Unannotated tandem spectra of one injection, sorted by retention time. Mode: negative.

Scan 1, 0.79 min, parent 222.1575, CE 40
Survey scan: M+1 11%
strong (>30%): 222.158 162.893 161.895 146.897 145.898
medium (5-30%): 190.888 189.888 161.882 160.885 115.919 61.987
weak (<5%): 215.846 99.925 81.049

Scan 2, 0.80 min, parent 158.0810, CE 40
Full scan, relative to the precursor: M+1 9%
strong (>30%): 115.919
medium (5-30%): 158.081 130.982 116.070 114.091 102.987 58.028
weak (<5%): 142.890 141.890 140.070 116.927 99.924 98.060

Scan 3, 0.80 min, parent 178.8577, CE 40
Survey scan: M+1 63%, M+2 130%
strong (>30%): 178.858 161.885
medium (5-30%): 162.893 134.987 90.997
weak (<5%): 165.814 138.998 116.920 92.994

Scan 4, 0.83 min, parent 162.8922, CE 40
strong (>30%): 162.892
medium (5-30%): 145.890
weak (<5%): 142.992 142.924 119.049 118.991 118.923 116.927 116.919 101.923 92.994

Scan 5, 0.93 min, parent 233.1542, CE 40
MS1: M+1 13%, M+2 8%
strong (>30%): 233.155
weak (<5%): 212.998 192.991 166.993 164.996 159.893 158.892 157.883 155.133 144.990 129.070 116.994

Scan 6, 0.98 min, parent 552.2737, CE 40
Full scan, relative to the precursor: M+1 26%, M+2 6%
strong (>30%): 327.233 283.244 78.958
medium (5-30%): 286.356 242.079 242.044 229.198 224.070 196.037 140.010 59.012
weak (<5%): 166.813 122.031 91.049 74.072

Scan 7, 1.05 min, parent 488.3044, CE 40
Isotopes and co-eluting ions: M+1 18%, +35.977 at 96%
strong (>30%): 488.304 255.233
medium (5-30%): 339.202 158.026 152.995 78.958
weak (<5%): 207.912 156.997 51.975

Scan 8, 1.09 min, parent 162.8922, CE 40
strong (>30%): 162.893
medium (5-30%): 145.890
weak (<5%): 142.991 142.924 118.991 118.923 116.927 116.920 92.994 91.017

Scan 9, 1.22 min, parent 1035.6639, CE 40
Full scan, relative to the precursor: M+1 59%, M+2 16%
strong (>30%): 480.309 255.233
medium (5-30%): 540.329 224.069 78.957

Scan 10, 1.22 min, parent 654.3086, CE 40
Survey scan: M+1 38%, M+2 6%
strong (>30%): 158.975 115.919
weak (<5%): 130.983 116.927 102.987 100.932

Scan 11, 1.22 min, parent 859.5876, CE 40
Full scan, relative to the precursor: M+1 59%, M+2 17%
strong (>30%): 115.919
medium (5-30%): 158.974
weak (<5%): 116.927 99.924

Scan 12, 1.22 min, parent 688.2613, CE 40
strong (>30%): 90.932
medium (5-30%): 610.322 582.235 377.855 192.929 148.938 146.922 89.924 78.957
weak (<5%): 400.863 316.238 284.776 73.877 64.887

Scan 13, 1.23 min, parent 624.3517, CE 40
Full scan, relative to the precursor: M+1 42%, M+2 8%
strong (>30%): 255.234 101.023
medium (5-30%): 473.242 412.777 204.781 122.145 121.881

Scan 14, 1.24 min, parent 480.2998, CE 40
strong (>30%): 255.233
medium (5-30%): 224.069 78.958
weak (<5%): 168.042 152.995

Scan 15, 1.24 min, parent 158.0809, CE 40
strong (>30%): 115.919
medium (5-30%): 158.081 140.070 116.070 114.091 58.028
weak (<5%): 141.889 130.982 116.927 102.987 99.924 98.060

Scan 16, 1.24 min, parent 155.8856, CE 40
strong (>30%): 155.886
medium (5-30%): 139.891
weak (<5%): 84.044 65.933 64.938 58.028 54.912

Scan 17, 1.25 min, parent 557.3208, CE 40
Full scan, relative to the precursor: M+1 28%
strong (>30%): 61.987
weak (<5%): 269.600 83.458 55.677

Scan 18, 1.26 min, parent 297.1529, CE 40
strong (>30%): 297.153 183.011
weak (<5%): 256.983 228.990 216.010 215.780 197.027 188.996 184.020 149.110 106.902 57.004

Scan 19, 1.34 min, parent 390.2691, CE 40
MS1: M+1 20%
strong (>30%): 390.270
medium (5-30%): 106.979 80.964 79.956
weak (<5%): 270.147 124.006 68.988

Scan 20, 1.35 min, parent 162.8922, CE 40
strong (>30%): 162.893
medium (5-30%): 145.890 92.994
weak (<5%): 142.991 142.924 129.090 119.049 118.992 118.923 116.927 116.920 94.992 91.018 68.994

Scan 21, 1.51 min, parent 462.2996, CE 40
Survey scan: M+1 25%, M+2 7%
strong (>30%): 462.299 78.958
medium (5-30%): 265.254 196.037 140.011
weak (<5%): 401.249 152.995 122.000

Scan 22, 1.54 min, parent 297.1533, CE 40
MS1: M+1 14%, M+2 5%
strong (>30%): 297.153 183.011
weak (<5%): 276.989 256.985 248.995 228.990 216.010 215.236 197.027 184.019 169.006 140.994 86.894 80.059 79.956 69.938 68.994

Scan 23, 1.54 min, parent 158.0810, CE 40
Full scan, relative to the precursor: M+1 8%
strong (>30%): 115.919
medium (5-30%): 158.081 141.889 116.070 114.091 58.028
weak (<5%): 142.890 140.070 116.927 99.924 98.060

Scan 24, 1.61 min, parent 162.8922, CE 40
strong (>30%): 162.892
medium (5-30%): 145.889 92.994
weak (<5%): 142.991 142.924 135.044 118.991 118.923 116.927 116.920 91.017 75.001 68.994

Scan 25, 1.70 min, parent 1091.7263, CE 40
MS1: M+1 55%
strong (>30%): 508.341 283.264
medium (5-30%): 224.069 78.958
weak (<5%): 568.367

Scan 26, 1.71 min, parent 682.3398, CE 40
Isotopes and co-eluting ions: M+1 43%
strong (>30%): 158.975 115.919

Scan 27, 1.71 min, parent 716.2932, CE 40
strong (>30%): 90.932
medium (5-30%): 655.750 616.390 610.268 333.059 192.929 158.816 146.922 108.953 89.924 78.958

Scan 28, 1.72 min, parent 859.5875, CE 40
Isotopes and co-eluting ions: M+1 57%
strong (>30%): 115.919
medium (5-30%): 158.975
weak (<5%): 641.812 547.308 412.269 116.927 99.924

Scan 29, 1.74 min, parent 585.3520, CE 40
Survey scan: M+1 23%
strong (>30%): 61.987
weak (<5%): 208.989 203.261 190.972 87.997 54.999

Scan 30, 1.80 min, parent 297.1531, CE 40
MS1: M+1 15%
strong (>30%): 297.153 183.011
medium (5-30%): 197.027
weak (<5%): 276.989 256.984 248.998 231.080 228.990 216.010 199.850 184.019 113.864 113.026 79.956 68.994 62.962

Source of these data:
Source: Mus musculus
Mass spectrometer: Thermo Q Exactive Plus Orbitrap
Genotype: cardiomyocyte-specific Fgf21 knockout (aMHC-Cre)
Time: 8 weeks post-surgery
Treatment: transverse aortic constriction
Method: negative ion mode, reversed phase C18
Material: heart
Project: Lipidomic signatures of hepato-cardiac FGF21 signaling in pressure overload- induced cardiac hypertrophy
